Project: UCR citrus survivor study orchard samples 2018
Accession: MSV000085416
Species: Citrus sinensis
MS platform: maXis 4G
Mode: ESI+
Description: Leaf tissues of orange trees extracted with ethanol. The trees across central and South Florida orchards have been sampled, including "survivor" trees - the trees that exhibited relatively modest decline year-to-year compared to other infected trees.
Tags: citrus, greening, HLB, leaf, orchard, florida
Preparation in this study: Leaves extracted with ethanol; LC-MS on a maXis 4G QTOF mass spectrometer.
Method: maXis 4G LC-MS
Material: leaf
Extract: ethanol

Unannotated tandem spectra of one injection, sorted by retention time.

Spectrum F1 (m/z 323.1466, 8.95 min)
ion 323.1464: 100, ion 281.0792: 78, ion 297.1081: 17, ion 299.0894: 14, ion 255.0647: 10, ion 321.2345: 8, ion 321.0681: 7, ion 300.0827: 6, ion 219.1831: 6, ion 159.1180: 6.

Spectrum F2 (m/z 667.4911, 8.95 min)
ion 345.2413: 100, ion 243.1735: 32, ion 125.0560: 20, ion 349.1430: 15, ion 346.2492: 13, ion 244.1703: 11, ion 81.0307: 8, ion 343.2226: 6, ion 95.0843: 6, ion 437.1988: 6.

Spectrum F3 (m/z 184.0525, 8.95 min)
ion 170.0394: 100, ion 161.0670: 49, ion 182.0508: 48, ion 154.9955: 44, ion 128.0595: 43, ion 152.0600: 42, ion 179.0445: 40, ion 172.1525: 35, ion 156.1295: 32, ion 158.9764: 32.

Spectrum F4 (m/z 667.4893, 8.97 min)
ion 345.2415: 100, ion 346.2416: 47, ion 125.0574: 29, ion 243.1752: 26, ion 349.1411: 19, ion 81.0303: 18, ion 259.0981: 16, ion 153.0186: 10, ion 411.1923: 10, ion 476.1985: 9.

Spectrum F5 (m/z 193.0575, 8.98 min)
ion 170.0400: 100, ion 161.0369: 65, ion 179.0461: 33, ion 135.0466: 27, ion 155.0842: 24, ion 152.0296: 22, ion 184.0513: 19, ion 123.9705: 15, ion 171.0272: 14, ion 151.0537: 12.

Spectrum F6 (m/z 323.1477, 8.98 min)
ion 323.1477: 100, ion 281.0781: 60, ion 290.0810: 15, ion 297.1118: 14, ion 271.0967: 10, ion 217.0475: 8, ion 83.0872: 7, ion 78.9154: 6, ion 248.0352: 6, ion 262.1443: 5.

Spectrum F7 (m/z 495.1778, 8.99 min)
ion 265.0835: 100, ion 267.0997: 38, ion 251.0683: 23, ion 266.0833: 10, ion 229.0861: 7, ion 230.0853: 7, ion 252.0702: 7, ion 493.3076: 6, ion 288.0805: 5, ion 213.0522: 5.

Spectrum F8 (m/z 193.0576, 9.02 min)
ion 170.0424: 100, ion 135.0428: 75, ion 161.0377: 65, ion 143.0225: 47, ion 152.0315: 42, ion 179.0469: 37, ion 164.0390: 27, ion 184.9916: 26, ion 128.0166: 22, ion 84.9593: 20.

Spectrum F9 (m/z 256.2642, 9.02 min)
ion 256.2633: 100, ion 229.0500: 72, ion 227.0689: 38, ion 201.0542: 31, ion 244.0733: 25, ion 243.0639: 23, ion 217.0487: 20, ion 205.0469: 18, ion 189.0537: 14, ion 231.0663: 13.

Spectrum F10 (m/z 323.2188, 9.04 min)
ion 323.2211: 100, ion 281.0764: 43, ion 299.0891: 23, ion 290.0780: 18, ion 282.0839: 8, ion 321.1498: 7, ion 281.0184: 6, ion 97.0992: 6, ion 321.2473: 6, ion 197.0783: 5.

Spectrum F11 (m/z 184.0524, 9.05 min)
ion 170.0398: 100, ion 161.0341: 61, ion 182.0508: 28, ion 163.1149: 26, ion 141.9570: 20, ion 173.0472: 20, ion 156.1368: 19, ion 178.0557: 18, ion 153.9611: 18, ion 163.0042: 17.

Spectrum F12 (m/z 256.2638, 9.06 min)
ion 229.0488: 100, ion 256.2629: 72, ion 189.0553: 29, ion 227.0716: 26, ion 205.0496: 24, ion 201.0527: 20, ion 217.0468: 18, ion 243.0672: 15, ion 213.0544: 14, ion 203.0742: 9.

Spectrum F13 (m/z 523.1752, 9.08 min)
ion 265.0850: 100, ion 281.0805: 75, ion 266.0846: 15, ion 371.1067: 14, ion 267.1034: 13, ion 141.0252: 10, ion 405.1132: 9, ion 282.0533: 9, ion 387.0998: 8, ion 147.1187: 8.

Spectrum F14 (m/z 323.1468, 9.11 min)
ion 323.1484: 100, ion 281.0760: 41, ion 179.0873: 12, ion 297.1095: 8, ion 241.0408: 7, ion 299.0831: 7, ion 274.0865: 7, ion 290.0821: 7, ion 175.0778: 6, ion 79.0579: 4.

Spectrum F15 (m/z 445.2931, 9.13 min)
ion 445.2970: 100, ion 343.2237: 17, ion 403.1861: 8, ion 181.0857: 6, ion 129.0707: 6, ion 344.2174: 4, ion 141.0191: 4, ion 135.1153: 4, ion 167.1055: 4, ion 251.1267: 3.

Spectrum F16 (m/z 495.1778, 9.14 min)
ion 265.0809: 100, ion 251.0685: 42, ion 267.0980: 26, ion 266.0837: 16, ion 252.1721: 12, ion 285.1115: 12, ion 394.1226: 7, ion 493.2297: 6, ion 379.3081: 6, ion 283.0893: 5.

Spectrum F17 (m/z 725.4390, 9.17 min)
ion 403.1901: 100, ion 335.1245: 30, ion 334.1167: 28, ion 404.1912: 22, ion 345.2400: 18, ion 349.1441: 13, ion 243.1741: 12, ion 81.0308: 8, ion 336.1289: 6, ion 346.2445: 6.

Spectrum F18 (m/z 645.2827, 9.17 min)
ion 403.1891: 100, ion 335.1241: 38, ion 404.1892: 32, ion 334.1181: 19, ion 336.1305: 9, ion 265.0893: 9, ion 444.2047: 5, ion 229.0828: 4, ion 461.1693: 3, ion 469.3799: 3.

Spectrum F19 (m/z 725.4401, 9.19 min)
ion 403.1882: 100, ion 335.1238: 49, ion 345.2417: 28, ion 349.1407: 23, ion 404.1903: 20, ion 334.1141: 19, ion 336.1255: 10, ion 346.2431: 10, ion 343.2268: 9, ion 415.1079: 6.

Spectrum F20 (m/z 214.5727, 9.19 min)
ion 203.0674: 100, ion 212.0703: 56, ion 194.0549: 22, ion 158.0727: 20, ion 176.0496: 20, ion 149.0239: 19, ion 152.0304: 16, ion 155.0137: 16, ion 170.0412: 14, ion 134.0235: 13.

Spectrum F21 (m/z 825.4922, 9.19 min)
ion 445.2937: 100, ion 343.2247: 69, ion 403.1874: 59, ion 181.0824: 52, ion 446.3017: 34, ion 335.1268: 18, ion 404.1879: 15, ion 334.1161: 15, ion 344.2281: 12, ion 447.3121: 8.

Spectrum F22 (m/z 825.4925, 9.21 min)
ion 343.2241: 100, ion 445.2944: 100, ion 181.0831: 64, ion 403.1884: 63, ion 446.2976: 32, ion 335.1266: 21, ion 341.1205: 14, ion 334.1187: 13, ion 404.1948: 12, ion 344.2288: 11.

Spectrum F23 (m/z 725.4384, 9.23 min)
ion 403.1899: 100, ion 335.1263: 40, ion 404.1919: 35, ion 334.1193: 32, ion 345.2397: 31, ion 349.1420: 18, ion 343.2217: 12, ion 243.1733: 10, ion 336.1310: 9, ion 319.0941: 5.

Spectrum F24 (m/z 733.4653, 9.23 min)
ion 403.1887: 100, ion 335.1252: 51, ion 404.1898: 42, ion 334.1232: 19, ion 336.1262: 14, ion 349.1396: 13, ion 353.2738: 10, ion 350.1490: 9, ion 313.1410: 7, ion 712.5439: 6.

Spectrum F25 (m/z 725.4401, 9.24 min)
ion 403.1880: 100, ion 335.1266: 40, ion 345.2419: 35, ion 334.1191: 30, ion 404.1926: 29, ion 243.1741: 18, ion 349.1432: 17, ion 346.2489: 9, ion 343.2254: 7, ion 336.1302: 6.

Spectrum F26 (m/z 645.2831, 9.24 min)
ion 403.1888: 100, ion 335.1256: 62, ion 404.1936: 41, ion 334.1120: 30, ion 336.1311: 22, ion 163.1472: 12, ion 419.1727: 9, ion 267.0627: 9, ion 414.2172: 9, ion 265.0887: 8.

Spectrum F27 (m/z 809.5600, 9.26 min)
ion 809.5608: 100, ion 538.0602: 5, ion 481.2041: 5, ion 555.3795: 4, ion 357.0369: 4, ion 795.5612: 4, ion 567.6180: 4, ion 239.1969: 4, ion 712.1103: 4, ion 339.2893: 4.

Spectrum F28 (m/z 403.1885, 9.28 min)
ion 335.1275: 100, ion 403.1910: 72, ion 334.1188: 36, ion 80.9458: 19, ion 371.1108: 19, ion 401.1803: 18, ion 275.0750: 16, ion 319.0924: 13, ion 163.1409: 12, ion 291.1114: 11.

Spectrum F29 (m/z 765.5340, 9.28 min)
ion 765.5349: 100, ion 251.0655: 8, ion 443.0059: 3, ion 410.0852: 3, ion 438.2002: 3, ion 509.1733: 3, ion 411.2825: 3, ion 431.0704: 3, ion 709.4857: 3, ion 347.2369: 3.

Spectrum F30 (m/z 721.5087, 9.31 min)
ion 721.5104: 100, ion 403.1876: 32, ion 345.2439: 22, ion 335.1295: 8, ion 334.1183: 8, ion 243.1707: 8, ion 251.0710: 7, ion 173.0237: 6, ion 265.0781: 6, ion 404.1917: 5.
